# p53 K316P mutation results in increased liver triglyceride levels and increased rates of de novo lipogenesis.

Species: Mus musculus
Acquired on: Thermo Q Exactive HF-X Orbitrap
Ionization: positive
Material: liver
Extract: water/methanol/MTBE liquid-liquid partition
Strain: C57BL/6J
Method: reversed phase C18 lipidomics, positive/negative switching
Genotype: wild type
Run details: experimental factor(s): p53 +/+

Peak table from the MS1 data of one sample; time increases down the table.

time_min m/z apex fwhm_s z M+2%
15.15 1155.0270 1.0e7 12 1 -
15.15 643.6027 6.3e6 7 1 -
15.15 829.7290 4.6e6 8 1 -
15.15 1133.9663 4.5e6 7 1 -
15.15 535.5091 2.3e6 8 - -
15.15 939.7795 2.2e6 7 - -
15.15 1451.9932 2.1e6 39 - -
15.15 832.7467 2.0e6 7 - -
15.15 919.7166 1.6e6 30 - -
15.15 598.4915 1.5e6 34 - -
15.15 407.3677 1.4e6 10 - -
15.18 1008.8951 3.1e7 16 1 -
15.18 893.7932 2.8e7 8 1 -
15.18 561.5248 2.7e7 7 1 -
15.18 871.8123 1.5e7 8 1 -
15.18 593.5508 1.4e7 7 1 -
15.18 819.7804 1.2e7 5 1 -
15.18 845.7958 1.0e7 8 1 20
15.18 1102.9960 9.2e6 8 1 35
15.18 949.8140 6.9e6 11 - -
15.18 647.5981 6.8e6 10 1 -
15.18 972.9398 3.5e6 5 1 -
15.18 1013.8512 3.2e6 15 - -
15.18 991.8802 3.0e6 8 - -
15.18 1051.0172 2.8e6 7 1 -
15.18 1159.9819 2.4e6 11 - -
15.18 1108.9541 1.6e6 5 - -
15.18 1535.4386 1.2e6 5 1 -
15.18 566.5217 1.1e6 17 - -
15.20 866.8172 1.7e7 8 1 16
15.20 898.8932 9.0e6 7 1 -
15.20 810.7918 8.0e6 7 1 -
15.20 815.7467 7.7e6 7 1 -
15.20 621.5812 7.0e6 11 1 -
15.20 613.5736 4.7e6 14 1 -
15.20 681.5822 4.1e6 16 1 -
15.20 946.9186 3.9e6 8 1 -
15.20 990.8881 2.9e6 5 - -
15.20 768.5545 2.6e6 120 - -
15.20 1004.8132 1.6e6 11 - -
15.22 914.8550 2.0e7 13 - -
15.22 964.8726 1.9e7 5 - -
15.22 619.6025 1.8e7 7 1 -
15.22 617.5871 1.8e7 7 1 -
15.22 656.5691 8.0e6 12 - -
15.22 969.8239 4.8e6 7 1 -
15.22 759.5736 3.0e6 148 - -
15.22 768.7082 2.5e6 155 1 -
15.22 811.6050 2.5e6 102 - -
15.22 858.8085 2.2e6 9 1 -
15.22 1020.8958 1.7e6 14 - -
15.22 1052.9599 1.3e6 5 - -
15.22 750.5589 9.9e5 8 - -
15.25 615.5716 8.8e6 14 1 -
15.25 740.6767 8.4e6 163 - -
15.25 947.8397 5.5e6 5 1 -
15.25 637.5560 5.0e6 7 - -
15.25 786.6013 5.0e6 132 - -
15.25 1058.9998 5.0e6 5 1 -
15.25 1957.5780 4.2e6 5 1 -
15.25 1181.0428 4.2e6 17 1 -
15.25 496.4446 3.7e6 164 - -
15.25 677.5514 1.9e6 5 - -
15.25 326.3783 1.4e6 157 - -
15.25 1203.8612 1.3e6 45 - -
15.25 761.5866 1.3e6 120 - -
15.25 712.6453 1.3e6 100 - -
15.25 284.3314 1.0e6 146 - -
15.25 746.6358 9.3e5 53 - -
15.27 943.8085 5.7e6 9 1 -
15.27 921.8249 4.8e6 8 - -
15.27 1054.9748 2.8e6 19 1 -
15.27 783.5738 2.3e6 143 1 -
15.27 665.5875 2.1e6 5 - -
15.27 893.7007 2.0e6 36 - -
15.27 1207.0565 1.6e6 16 - -
15.27 563.5043 1.5e6 53 - -
15.27 818.8012 1.5e6 5 - -
15.27 684.6130 1.3e6 100 - -
15.29 685.6132 2.7e7 8 1 -
15.29 940.8718 1.5e7 13 - -
15.29 989.8509 1.3e7 12 1 29
15.29 791.7856 1.1e7 8 1 -
15.29 923.8415 7.7e6 19 - -
15.29 1005.8232 4.0e6 13 1 34
15.29 1068.9885 2.9e6 11 1 -
15.29 808.8121 2.7e6 7 - -
15.29 813.7685 2.6e6 8 - -
15.29 997.9000 1.9e6 22 - -
15.29 711.6293 1.8e6 15 - -
15.29 619.3102 1.1e6 24 - -
15.29 411.3469 9.3e5 9 - -
15.29 865.8036 8.7e5 5 - -
15.31 953.7937 1.9e7 9 1 29
15.31 1010.9100 1.8e7 24 - -
15.31 915.8594 1.4e7 12 1 -
15.31 1016.9586 1.3e7 11 1 30
15.31 1002.9433 1.3e7 9 1 23
15.31 897.8281 1.1e7 11 1 -
15.31 641.5869 9.2e6 8 1 -
15.31 1060.9282 2.2e6 20 1 -
15.31 613.5542 2.0e6 11 - -
15.31 875.7101 1.5e6 16 - -
15.31 764.5244 1.5e6 121 - -
15.31 766.7647 1.4e6 8 - -
15.31 1022.9112 1.3e6 23 - -
15.31 918.7558 9.4e5 39 - -
15.33 927.7774 1.9e7 7 1 25
15.33 976.9262 1.5e7 7 1 23
15.33 979.8096 1.2e7 11 1 31
15.33 919.8087 7.9e6 13 1 -
15.33 1042.9743 7.3e6 11 1 37
15.33 1028.9579 6.7e6 12 1 -
15.33 1827.6403 2.7e6 5 - -
15.33 1853.6558 2.4e6 5 - -
15.33 614.5582 1.3e6 8 - -
15.33 787.6689 1.2e6 87 - -
15.35 990.9422 1.5e7 7 1 27
15.35 966.8900 6.3e6 11 - -
15.35 1411.2177 4.8e6 8 1 65
15.35 551.5391 4.3e6 9 1 -
15.35 1184.8414 3.9e6 171 - -
15.35 949.8590 2.8e6 12 1 -
15.35 890.8150 2.1e6 7 - -
15.35 1186.8477 1.3e6 148 - -
15.35 864.7956 1.2e6 8 - -
15.35 630.6191 1.2e6 57 - -
15.35 663.3365 1.1e6 13 - -
15.38 687.6288 2.2e7 13 1 -
15.38 885.7886 1.8e7 7 1 24
15.38 941.8728 1.0e7 13 - -
15.38 967.8779 7.3e6 11 - -
15.38 924.8490 5.4e6 12 - -
15.38 945.8226 4.9e6 13 1 -
15.38 579.5701 4.3e6 12 1 -
15.38 681.6333 3.9e6 16 1 -
15.38 964.9223 3.8e6 5 - -
15.38 950.9099 3.5e6 7 1 -
15.38 996.8940 3.3e6 23 - -
15.38 667.6031 2.6e6 8 - -
15.38 806.7959 2.2e6 12 1 -
15.38 589.5202 1.7e6 12 - -
15.38 844.7403 1.1e6 77 - -
15.38 509.4572 1.1e6 46 - -
15.38 538.4915 9.6e5 13 - -
15.38 868.7409 9.0e5 50 - -
15.40 369.3519 1.8e7 7 1 -
15.40 1035.9149 7.4e6 8 - -
15.40 760.5839 2.8e6 147 - -
15.40 632.6335 2.6e6 15 - -
15.40 1015.8654 1.9e6 30 1 -
15.40 339.3454 1.6e6 141 - -
15.40 533.5299 1.3e6 5 - -
15.40 1574.2737 1.3e6 7 - -
15.40 1201.1055 1.1e6 5 - -
15.40 766.6923 8.8e5 127 - -
15.42 1131.0282 1.7e7 8 1 30
15.42 1011.9143 1.3e7 24 - -
15.42 1105.0120 1.1e7 7 1 33
15.42 1157.0438 1.0e7 11 1 35
15.42 831.7441 5.2e6 8 1 28
15.42 858.8279 4.0e6 7 1 -
15.42 1135.9843 3.4e6 9 1 -
15.42 561.5615 2.2e6 5 - -
15.42 1109.9673 2.0e6 5 - -
15.42 1161.9977 1.8e6 11 1 -
15.42 863.7856 1.2e6 8 - -
15.42 750.5592 9.9e5 129 - -
15.45 645.6186 1.0e7 11 1 -
15.45 942.8883 7.9e6 19 1 18
15.45 758.5699 6.1e6 148 - -
15.45 832.8125 5.0e6 7 1 -
15.45 1032.9898 3.9e6 9 1 31
15.45 1006.9750 3.5e6 8 1 -
15.45 535.5458 2.6e6 8 - -
15.45 559.5456 2.4e6 7 - -
15.45 805.7297 2.2e6 5 - -
15.45 837.7709 1.8e6 15 1 -
15.45 311.1266 8.1e5 5 - -
15.47 946.8800 2.2e7 12 1 22
15.47 643.6031 1.4e7 8 1 -
15.47 810.6010 4.2e6 129 - -
15.47 671.6337 3.1e6 7 1 -
15.47 1394.1918 2.8e6 11 1 54
15.47 1015.9642 2.2e6 8 - -
15.47 1078.9944 2.2e6 5 - -
15.47 977.8448 1.8e6 11 1 -
15.47 296.2950 1.7e6 151 - -
15.47 834.7574 1.4e6 43 - -
15.47 1139.0348 1.3e6 11 1 -
15.47 931.7744 1.1e6 23 - -
15.49 920.8641 2.2e7 8 1 18
15.49 921.8249 2.0e7 7 1 -
15.49 972.8961 2.0e7 11 1 -
15.49 899.8436 1.5e7 7 1 15
15.49 1036.9258 8.1e6 13 1 -
15.49 647.5980 7.2e6 11 1 -
15.49 1000.9700 3.5e6 7 1 -
15.49 1183.0570 3.0e6 22 1 -
15.49 675.6297 2.8e6 9 1 -
15.49 906.7645 2.6e6 26 - -
15.49 1018.9193 2.6e6 7 1 -
15.49 953.8379 1.3e6 18 - -
15.49 929.7538 9.5e5 14 - -
15.51 869.7942 3.0e7 7 1 17
15.51 895.8095 2.2e7 9 1 -
15.51 537.5247 2.0e7 8 1 9
15.51 847.8132 8.7e6 7 1 21
15.51 873.8281 6.7e6 9 1 -
15.51 621.5820 4.8e6 11 1 -
15.51 934.9182 4.4e6 5 1 -
15.51 948.9343 4.3e6 7 1 -
15.51 673.6138 4.2e6 11 1 -
15.51 974.9509 3.5e6 8 1 -
15.51 649.6130 2.6e6 11 1 -
15.51 807.5740 1.8e6 143 - -
15.51 1113.0188 1.5e6 8 - -
15.51 872.8459 1.4e6 7 - -
15.51 573.5609 9.2e5 5 - -
15.53 617.5875 3.0e7 8 1 -
15.53 838.8233 1.7e7 7 1 18
15.53 843.7785 1.3e7 7 1 -
15.53 894.8481 7.3e6 9 1 -
15.53 992.9056 6.6e6 7 1 -
15.53 998.9105 5.3e6 14 1 -
15.53 613.5728 4.2e6 8 1 -
15.53 884.8450 2.6e6 7 - -
15.53 912.8544 2.2e6 11 1 -
15.53 1125.0467 2.1e6 5 - -
15.53 859.7538 2.1e6 5 - -
15.53 846.8269 2.1e6 9 - -
15.53 822.8005 1.8e6 5 - -
15.53 933.7888 1.1e6 22 - -
15.53 782.7237 8.8e5 50 - -
15.53 889.8041 8.0e5 12 - -
15.56 647.6339 7.1e6 8 1 -
15.56 886.8417 2.1e6 7 - -
15.56 975.8682 1.8e6 5 1 -
15.56 1062.9399 1.5e6 24 - -
15.56 812.6117 1.2e6 65 - -
15.56 575.5750 1.0e6 7 - -
15.56 535.4728 8.6e5 51 - -
15.56 709.6146 8.2e5 9 - -
15.56 1080.7998 7.1e5 51 - -
15.58 1012.9265 1.9e7 15 1 26
15.58 764.5739 1.5e6 145 - -
15.58 665.5879 1.1e6 5 - -
15.58 820.8128 1.1e6 8 - -
15.58 695.6335 9.3e5 11 - -
15.60 968.9051 5.0e6 19 - -
15.60 951.8733 2.8e6 19 1 -
15.60 713.6459 2.7e6 14 1 -
15.60 715.6603 2.5e6 15 1 -
15.60 1089.0174 2.2e6 7 1 -
15.60 1097.0178 1.9e6 7 1 -
15.60 1017.8833 1.8e6 14 1 -
15.60 808.5837 1.5e6 136 - -
15.60 1405.2198 1.5e6 5 1 -
15.60 973.8523 1.3e6 11 - -
15.60 1115.0339 1.2e6 8 - -
15.60 549.5614 1.1e6 11 - -
15.60 1736.5849 9.9e5 12 - -
15.63 898.8563 1.3e6 7 - -
15.63 1024.9248 1.2e6 25 - -
15.63 1840.5194 1.2e6 7 2 -
15.63 794.7955 1.0e6 5 - -
15.63 371.3272 9.8e5 121 - -
15.65 1127.0632 1.7e7 5 1 44
15.65 965.8521 1.4e7 10 1 22
15.65 981.8253 4.8e6 10 1 32
15.65 782.5699 4.3e6 145 - -
15.65 1044.9908 4.2e6 10 1 36
15.65 1007.8414 4.0e6 11 1 37
15.65 1030.9750 3.6e6 10 1 -
15.65 926.8658 2.9e6 11 - -
15.65 605.5867 2.7e6 7 1 -
15.65 669.6184 2.2e6 16 1 -
15.65 1110.0352 2.2e6 7 1 -
15.65 633.6167 1.2e6 5 - -
15.65 619.5671 1.1e6 8 - -
15.65 617.5517 1.0e6 8 - -
15.65 358.3682 1.0e6 122 - -
15.65 862.7860 9.6e5 56 - -
15.65 290.2692 7.1e5 126 - -
15.65 1008.7435 6.9e5 8 - -
15.67 687.6293 2.6e7 12 1 -
15.67 635.5980 2.3e7 7 1 11
15.67 689.6443 1.9e7 8 1 12
15.67 939.8361 1.2e7 7 1 25
15.67 991.8675 1.1e7 10 1 24
15.67 1018.9744 3.9e6 8 1 -
15.67 955.8085 3.7e6 7 1 -
15.67 1071.0066 3.6e6 10 1 -
15.67 878.8559 3.5e6 8 1 -
15.67 1004.9589 3.1e6 7 1 -
15.67 1056.9903 2.9e6 11 1 -
15.67 995.9201 2.4e6 14 - -
15.67 551.5394 2.3e6 11 1 -
15.67 883.8141 1.8e6 6 - -
15.67 1015.9394 1.8e6 12 - -
15.67 885.7836 1.2e6 19 - -
15.67 977.8880 1.1e6 10 1 -
15.67 1061.0219 9.5e5 8 - -
15.67 765.5781 8.1e5 118 - -
15.69 663.6279 1.7e7 8 1 12
15.69 579.5720 7.2e6 10 1 -
15.69 913.8201 4.7e6 7 1 26
15.69 607.6023 3.6e6 11 1 -
15.69 904.8720 2.1e6 8 1 -
15.69 591.5359 2.0e6 10 1 -
15.69 1185.0735 1.9e6 15 1 -
15.69 343.2958 1.5e6 148 - -
15.69 1141.0499 1.2e6 16 - -
15.69 467.4101 1.2e6 137 - -
15.69 522.5980 1.0e6 128 - -
15.69 589.5201 9.4e5 14 - -
15.69 411.3473 7.7e5 113 - -
15.69 1683.2456 6.6e5 19 - -
15.72 1133.0440 6.1e6 10 1 34
15.72 1159.0591 5.7e6 10 1 39
15.72 1479.2793 4.0e6 7 1 61
15.72 969.9075 3.5e6 19 - -
15.72 859.7739 2.0e6 10 1 -
15.72 565.5205 1.7e6 12 - -
15.72 1035.0067 1.6e6 7 1 -
15.72 1137.9995 1.3e6 5 - -
15.72 833.7609 1.2e6 7 - -
15.72 852.8407 1.1e6 5 - -
15.72 1164.0144 1.1e6 7 - -
15.72 1167.0633 1.0e6 11 1 -
15.72 831.7452 1.0e6 7 - -
15.72 891.8167 9.4e5 5 - -
15.72 593.5511 9.0e5 8 - -
15.72 813.6865 8.0e5 69 - -
15.72 886.6176 7.1e5 15 - -
15.74 886.8606 3.4e6 8 1 32
15.74 589.5926 2.0e6 8 - -
15.74 662.7183 2.0e6 7 - -
15.74 1211.0925 8.6e5 14 - -
15.76 673.6498 8.0e6 8 1 -
15.76 970.9193 7.2e6 8 1 23
15.76 860.8442 3.9e6 10 1 -
15.76 834.8285 3.8e6 7 1 -
15.76 561.5616 2.7e6 8 1 -
15.76 953.8907 1.8e6 10 1 -
15.76 1107.0279 1.7e6 8 1 -
15.76 1317.0743 1.7e6 5 - -
15.76 975.8712 1.4e6 7 - -
15.76 839.7865 1.2e6 5 - -
15.76 865.8018 9.5e5 8 - -
15.76 1027.9468 8.0e5 11 - -
15.76 1211.1638 7.5e5 14 - -
15.76 864.8005 7.3e5 50 - -
15.76 765.5273 5.8e5 25 - -
15.78 645.6189 1.6e7 11 1 -
15.78 671.6343 6.0e6 7 1 -
15.78 643.6032 4.7e6 10 - -
15.78 1038.9413 4.3e6 19 1 -
15.78 939.8146 4.3e6 8 1 25
15.78 806.5704 3.4e6 163 - -
15.78 535.5458 3.3e6 8 1 -
15.78 563.5767 1.6e6 8 - -
15.78 682.5986 9.4e5 114 - -
15.78 355.2846 7.8e5 124 - -
15.78 912.8780 7.6e5 15 - -
15.78 832.5858 7.1e5 46 - -
15.78 785.5880 7.1e5 107 - -
15.78 1331.2182 6.7e5 12 - -
15.78 399.3587 6.5e5 106 - -
15.78 875.7102 6.4e5 50 - -
15.81 944.9023 2.1e7 8 1 23
15.81 923.8402 1.8e7 8 1 23
15.81 974.9112 1.0e7 11 1 18
15.81 901.8602 7.5e6 8 1 19
15.81 949.8563 5.8e6 10 1 -
15.81 1002.9834 4.2e6 8 1 26
15.81 988.9668 3.6e6 7 1 -
15.81 675.6291 3.0e6 10 1 -
15.81 808.8119 3.0e6 7 1 -
15.81 1064.9536 1.2e6 20 1 -
15.81 979.8606 9.8e5 8 - -
15.81 955.8518 7.0e5 22 - -
15.81 837.7741 6.8e5 54 - -
15.81 1682.2424 5.9e5 10 - -
15.83 647.6342 2.5e7 8 1 11
15.83 948.8948 8.1e6 10 1 18
15.83 1000.9272 5.7e6 11 1 23
15.83 927.8750 4.5e6 8 1 -
15.83 962.9503 3.8e6 7 1 -
15.83 1090.9564 1.8e6 7 1 -
15.83 1029.0004 1.4e6 7 1 -
15.83 703.6613 9.2e5 5 - -
15.85 897.8258 2.0e7 7 1 18
15.85 617.5874 1.2e7 10 1 -
15.85 875.8435 7.5e6 7 1 -
15.85 922.8788 4.7e6 11 1 14
15.85 913.7996 4.2e6 7 1 26
15.85 976.9649 4.2e6 7 1 -
15.85 1357.2213 1.7e6 8 1 -
15.85 874.8632 1.2e6 7 - -
